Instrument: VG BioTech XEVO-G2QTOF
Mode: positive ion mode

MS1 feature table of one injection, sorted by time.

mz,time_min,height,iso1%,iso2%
130.160,11.83,3.1e2,-,-
245.122,11.83,4.0e2,-,-
171.153,11.83,3.2e2,-,-
422.305,11.83,3.1e2,-,-
354.280,11.84,2.7e2,-,-
503.330,11.84,2.9e2,-,-
249.206,11.84,5.0e2,-,-
280.249,11.84,3.3e2,-,-
196.065,11.84,3.6e2,-,-
359.237,11.84,3.0e2,-,-
413.269,11.84,2.7e2,-,-
249.211,11.84,3.2e2,-,-
187.128,11.85,3.3e2,-,-
158.096,11.85,3.1e2,-,-
231.102,11.85,4.5e2,-,-
112.088,11.85,4.3e2,-,-
170.096,11.85,4.9e2,-,-
327.193,11.86,3.0e2,-,-
368.302,11.86,5.2e2,-,-
103.957,11.86,2.9e2,-,-
415.289,11.87,3.1e2,-,-
234.021,11.87,4.0e2,-,-
130.162,11.87,3.4e2,-,-
354.285,11.88,3.0e2,-,-
104.108,11.88,4.1e2,-,-
459.313,11.88,3.2e2,-,-
196.063,11.88,4.1e2,-,-
368.295,11.88,2.8e2,-,-
231.100,11.88,4.7e2,-,-
249.207,11.88,3.3e2,-,-
409.269,11.88,3.4e2,-,-
327.191,11.88,2.9e2,-,-
375.211,11.89,4.6e2,-,-
234.019,11.89,5.2e2,-,-
229.142,11.89,6.2e2,-,-
415.286,11.89,2.6e2,-,-
215.127,11.89,6.5e2,-,-
338.340,11.90,2.6e2,-,-
158.095,11.90,3.0e2,-,-
207.161,11.90,2.6e2,-,-
196.064,11.91,4.4e2,-,-
271.978,11.91,2.8e2,-,-
289.139,11.91,4.6e2,-,-
171.149,11.92,5.3e2,-,-
146.980,11.92,5.5e2,-,-
233.080,11.92,4.1e2,-,-
368.302,11.92,4.3e2,-,-
391.282,11.93,3.4e2,39,-
249.203,11.93,3.3e2,-,-
215.123,11.93,4.3e2,-,-
251.185,11.93,3.1e2,-,-
158.098,11.93,2.8e2,-,-
196.068,11.93,2.8e2,-,-
419.312,11.93,2.8e2,33,-
457.278,11.94,5.8e2,41,-
170.097,11.94,5.6e2,-,-
130.159,11.94,3.3e2,-,-
234.023,11.94,3.8e2,-,-
391.286,11.94,2.9e2,-,-
187.128,11.94,2.8e2,-,-
217.106,11.94,3.6e2,-,-
457.265,11.95,5.0e2,-,-
231.100,11.95,2.7e2,-,-
215.127,11.95,6.5e2,-,-
158.096,11.95,3.4e2,-,-
231.098,11.95,2.9e2,-,-
229.144,11.96,4.1e2,-,-
354.285,11.96,3.6e2,-,-
139.913,11.96,2.9e2,-,-
174.127,11.96,5.3e2,-,-
199.183,11.96,2.8e2,-,-
271.974,11.96,2.7e2,-,-
234.020,11.97,5.2e2,-,-
103.956,11.97,2.6e2,-,-
458.271,11.97,3.5e2,-,-
371.255,11.97,3.1e2,-,-
217.106,11.97,3.5e2,-,-
368.301,11.97,4.7e2,-,-
289.141,11.98,5.1e2,-,-
229.142,11.98,5.6e2,-,-
215.124,11.98,5.1e2,-,-
187.129,11.98,2.7e2,-,-
196.065,11.99,3.3e2,-,-
173.079,11.99,3.2e2,-,-
251.188,11.99,3.0e2,-,-
233.080,11.99,4.8e2,-,-
130.158,11.99,3.5e2,-,-
207.159,12.00,3.6e2,-,-
171.153,12.00,4.2e2,-,-
359.241,12.00,2.7e2,-,-
229.141,12.00,5.8e2,-,-
249.206,12.00,3.7e2,-,-
420.318,12.00,2.7e2,-,-
231.098,12.00,2.9e2,-,-
368.306,12.00,2.7e2,-,-
457.265,12.01,3.7e2,-,-
102.129,12.01,3.4e2,-,-
289.143,12.01,4.3e2,-,-
102.092,12.01,2.8e2,-,-
171.150,12.01,4.7e2,-,-
391.285,12.01,3.3e2,-,-
419.315,12.02,5.5e2,25,24
249.205,12.02,3.8e2,-,-
429.241,12.03,6.5e2,-,-
130.159,12.03,3.8e2,-,-
368.299,12.03,3.3e2,-,-
158.099,12.03,2.9e2,-,-
354.292,12.04,3.0e2,-,-
112.089,12.04,3.7e2,-,-
207.159,12.04,3.2e2,-,-
251.185,12.04,3.0e2,-,-
234.019,12.05,4.1e2,-,-
419.323,12.05,3.8e2,-,-
375.212,12.05,6.0e2,-,-
266.153,12.05,4.3e2,-,-
228.195,12.05,4.0e2,-,-
289.139,12.05,3.9e2,-,-
340.346,12.05,3.0e2,-,-
321.315,12.05,2.8e2,-,-
139.915,12.05,3.3e2,-,-
250.179,12.05,4.0e2,-,-
102.126,12.06,2.8e2,-,-
233.079,12.06,4.5e2,-,-
217.105,12.06,4.7e2,-,-
182.191,12.06,3.9e2,-,-
196.063,12.06,3.6e2,-,-
104.107,12.06,4.8e2,-,-
273.175,12.06,4.4e2,-,-
182.188,12.06,3.5e2,-,-
231.097,12.06,2.9e2,-,-
419.312,12.07,4.3e2,-,-
146.980,12.07,4.8e2,-,-
503.342,12.07,2.6e2,-,-
391.286,12.07,3.2e2,-,-
158.093,12.07,2.7e2,-,-
112.085,12.08,2.9e2,-,-
266.152,12.08,2.7e2,-,-
102.126,12.08,3.6e2,-,-
249.206,12.08,3.4e2,-,-
217.101,12.08,4.9e2,-,-
234.019,12.08,3.9e2,-,-
229.141,12.08,5.4e2,-,-
419.320,12.08,2.8e2,-,-
130.159,12.09,3.0e2,-,-
158.097,12.09,2.8e2,-,-
368.301,12.09,4.8e2,13,-
174.129,12.10,3.9e2,-,-
171.152,12.10,3.8e2,-,-
130.159,12.10,3.3e2,-,-
249.206,12.10,3.2e2,-,-
234.022,12.10,4.2e2,-,-
231.100,12.10,3.6e2,-,-
196.066,12.10,3.0e2,-,-
422.304,12.10,2.7e2,25,-
375.214,12.11,6.2e2,-,-
429.239,12.11,5.1e2,-,-
233.080,12.12,5.1e2,-,-
368.304,12.12,4.6e2,25,-
171.147,12.12,2.9e2,-,-
229.140,12.12,5.0e2,-,-
217.103,12.12,3.7e2,-,-
233.077,12.13,3.6e2,-,-
130.157,12.13,2.9e2,-,-
375.218,12.13,6.5e2,-,-
170.098,12.13,4.2e2,-,-
429.242,12.13,4.0e2,-,-
149.022,12.14,2.7e2,-,-
457.274,12.14,2.6e2,-,-
170.096,12.14,3.7e2,-,-
187.128,12.14,3.3e2,-,-
457.264,12.14,2.8e2,-,-
376.217,12.14,2.8e2,-,-
684.211,12.14,3.7e2,-,-
196.068,12.14,2.8e2,-,-
339.350,12.14,2.7e2,-,-
249.205,12.15,4.1e2,-,-
375.214,12.15,6.4e2,-,-
289.139,12.15,4.1e2,-,-
234.020,12.15,3.8e2,-,-
359.244,12.15,3.6e2,-,-
104.108,12.15,2.7e2,-,-
229.142,12.15,5.7e2,-,-
171.149,12.15,4.6e2,-,-
422.301,12.16,3.2e2,-,-
139.915,12.16,3.0e2,-,-
102.127,12.16,3.1e2,-,-
215.125,12.16,6.0e2,-,-
174.127,12.16,5.2e2,-,-
429.235,12.16,4.4e2,-,-
146.978,12.16,5.5e2,-,-
231.099,12.16,3.6e2,-,-
112.086,12.17,5.4e2,-,-
234.020,12.17,4.2e2,-,-
698.215,12.17,3.9e2,-,-
705.131,12.17,4.6e2,-,-
289.140,12.17,3.7e2,-,-
174.133,12.17,2.7e2,-,-
217.104,12.17,5.7e2,-,-
130.159,12.17,3.2e2,-,-
684.204,12.18,3.2e2,-,-
102.129,12.18,3.6e2,-,-
182.192,12.18,4.5e2,-,-
170.095,12.18,3.5e2,-,-
354.286,12.18,3.2e2,-,-
229.141,12.19,5.1e2,-,-
570.459,12.19,2.8e2,-,-
182.189,12.19,3.9e2,-,-
196.065,12.19,3.3e2,-,-
368.301,12.20,4.4e2,-,-
415.283,12.20,3.2e2,-,-
429.248,12.20,3.2e2,-,-
234.015,12.20,2.9e2,-,-
158.093,12.20,3.2e2,-,-
375.221,12.20,4.3e2,-,-
104.107,12.20,4.5e2,-,-
698.218,12.21,3.0e2,-,-
375.212,12.21,5.3e2,-,-
233.079,12.21,4.7e2,-,-
679.447,12.21,2.8e2,-,-
289.139,12.22,4.9e2,-,-
158.097,12.22,3.5e2,19,-
234.018,12.23,3.8e2,-,-
249.204,12.23,2.8e2,-,-
233.083,12.23,4.0e2,-,-
229.141,12.23,6.5e2,-,-
102.128,12.23,4.1e2,-,-
429.241,12.23,5.0e2,-,-
217.101,12.24,4.3e2,-,-
182.188,12.24,3.3e2,-,-
187.127,12.25,3.0e2,-,-
249.202,12.27,3.2e2,-,-
139.912,12.28,3.6e2,-,-
196.063,12.28,3.1e2,-,-
112.087,12.28,3.7e2,-,-
289.140,12.28,3.5e2,-,-
217.108,12.28,3.9e2,-,-
182.192,12.28,5.7e2,-,-
233.079,12.29,4.7e2,-,-
231.101,12.29,5.3e2,-,-
245.110,12.29,3.5e2,-,-
196.062,12.29,2.9e2,-,-
368.307,12.29,3.2e2,-,-
289.149,12.29,2.9e2,-,-
232.017,12.30,2.7e2,-,-
146.980,12.31,5.5e2,-,-
104.107,12.31,4.2e2,-,-
217.105,12.31,4.4e2,-,-
139.915,12.31,3.6e2,-,-
338.341,12.32,3.0e2,-,-
368.301,12.32,4.0e2,-,-
101.073,12.32,5.4e2,-,-
415.281,12.32,2.8e2,-,-
199.182,12.32,3.3e2,-,-
215.127,12.33,5.6e2,-,-
354.286,12.33,2.7e2,-,-
130.158,12.33,3.5e2,-,-
634.129,12.33,5.2e2,-,-
171.151,12.33,3.9e2,-,-
251.184,12.34,3.5e2,-,-
112.086,12.34,3.3e2,-,-
635.113,12.35,6.2e2,-,-
102.127,12.35,2.7e2,-,-
289.146,12.35,4.0e2,-,-
130.161,12.35,3.8e2,-,-
229.143,12.36,5.9e2,-,-
171.149,12.36,4.5e2,-,-
122.925,12.36,3.0e2,-,-
170.096,12.36,4.1e2,-,-
139.915,12.36,3.0e2,-,-
207.158,12.36,2.8e2,-,-
234.020,12.36,4.8e2,-,-
636.107,12.37,3.0e2,-,-
289.142,12.37,3.4e2,-,-
391.279,12.37,2.7e2,-,-
429.239,12.37,5.5e2,-,-
614.172,12.37,4.5e2,-,-
628.196,12.38,4.4e2,-,-
234.019,12.38,4.3e2,-,-
638.219,12.38,2.8e2,-,-
233.075,12.38,3.7e2,-,-
635.107,12.38,5.5e2,-,-
171.151,12.38,4.7e2,-,-
130.160,12.38,3.1e2,-,-
149.025,12.38,2.7e2,-,-
634.133,12.39,3.6e2,-,-
368.300,12.39,3.2e2,-,-
158.093,12.39,2.8e2,-,-
628.202,12.39,3.7e2,-,-
231.099,12.39,3.9e2,-,-
429.234,12.39,3.7e2,-,-
146.983,12.39,3.5e2,-,-
122.923,12.39,3.0e2,-,-
429.249,12.40,3.5e2,-,-
158.097,12.40,2.9e2,-,-
182.190,12.40,3.9e2,-,-
234.016,12.41,3.0e2,-,-
627.192,12.41,2.9e2,-,-
375.212,12.41,5.3e2,-,-
368.301,12.41,3.3e2,-,-
217.103,12.41,4.7e2,-,-
189.054,12.41,2.7e2,-,-
249.204,12.41,3.9e2,-,-
231.102,12.41,3.6e2,-,-
368.307,12.42,3.9e2,-,-
170.094,12.42,2.9e2,-,-
391.279,12.42,3.0e2,-,-
139.915,12.42,4.0e2,-,-
338.338,12.42,3.2e2,-,-
171.148,12.43,3.3e2,-,-
271.974,12.43,2.8e2,-,-
217.106,12.43,4.5e2,-,-
234.020,12.43,5.4e2,-,-
196.066,12.43,3.4e2,-,-
280.247,12.43,3.0e2,-,-
233.081,12.44,5.0e2,-,-
170.098,12.44,4.8e2,-,-
633.129,12.44,2.8e2,-,-
359.243,12.44,3.2e2,-,-
233.084,12.45,3.5e2,-,-
429.235,12.45,4.7e2,34,-
149.023,12.45,2.9e2,-,-
115.087,12.45,2.8e2,-,-
526.429,12.46,2.8e2,-,-
280.253,12.46,3.3e2,-,-
182.185,12.46,2.7e2,-,-
289.142,12.46,4.9e2,-,-
327.193,12.46,3.2e2,-,-
130.159,12.46,2.9e2,-,-
217.107,12.46,4.8e2,-,-
122.924,12.47,2.9e2,-,-
102.128,12.47,4.1e2,-,-
207.159,12.47,2.9e2,-,-
249.203,12.47,3.4e2,-,-
429.240,12.47,5.6e2,-,-
104.106,12.48,4.0e2,-,-
368.301,12.48,3.6e2,-,-
182.191,12.48,3.6e2,-,-
187.126,12.48,3.5e2,-,-
610.173,12.48,2.9e2,51,-
217.102,12.48,3.1e2,-,-
271.973,12.48,3.2e2,-,-
359.237,12.49,2.7e2,-,-
174.125,12.49,4.7e2,-,-
231.100,12.49,4.7e2,-,-
217.106,12.49,4.5e2,-,-
273.173,12.49,3.5e2,-,-
174.128,12.49,5.6e2,-,-
158.096,12.49,3.8e2,-,-
170.097,12.49,3.8e2,-,-
249.206,12.49,3.3e2,-,-
217.104,12.49,5.4e2,-,-
231.104,12.49,3.6e2,-,-
170.100,12.49,2.8e2,-,-
233.079,12.50,5.5e2,-,-
234.017,12.50,3.5e2,-,-
229.139,12.51,4.9e2,-,-
422.301,12.51,2.9e2,-,-
429.237,12.52,5.2e2,-,-
368.300,12.52,4.2e2,-,-
354.288,12.52,2.7e2,-,-
375.213,12.52,6.1e2,-,-
158.098,12.52,4.6e2,-,-
415.284,12.52,2.9e2,-,-
249.209,12.53,3.6e2,-,-
231.101,12.53,3.5e2,-,-
229.142,12.54,5.6e2,-,-
338.344,12.54,2.9e2,-,-
262.180,12.54,2.9e2,-,-
249.206,12.54,3.4e2,-,-
287.157,12.54,6.4e2,-,-
289.144,12.54,4.0e2,-,-
338.338,12.55,3.0e2,-,-
170.094,12.55,3.1e2,-,-
171.149,12.55,5.1e2,-,-
429.237,12.55,5.5e2,-,-
233.082,12.55,4.1e2,-,-
422.299,12.55,3.0e2,-,-
375.214,12.56,5.5e2,-,-
104.109,12.56,4.0e2,-,-
503.331,12.56,2.8e2,-,-
192.984,12.57,3.3e2,-,-
231.102,12.57,3.1e2,-,-
206.017,12.57,5.3e2,-,-
290.075,12.57,2.7e2,-,-
130.159,12.58,5.9e2,-,-
368.300,12.58,4.1e2,-,-
170.096,12.58,3.3e2,-,-
236.030,12.58,4.6e2,-,-
170.098,12.58,3.6e2,-,-
162.991,12.58,3.0e2,-,-
192.987,12.58,2.8e2,-,-
233.077,12.58,4.9e2,-,-
149.025,12.58,3.0e2,-,-
105.954,12.58,5.2e2,-,-
485.302,12.58,4.6e2,-,-
102.128,12.59,6.2e2,-,-
289.138,12.59,5.4e2,-,-
145.984,12.59,4.6e2,-,-
292.077,12.59,2.8e2,-,-
229.139,12.59,5.0e2,-,-
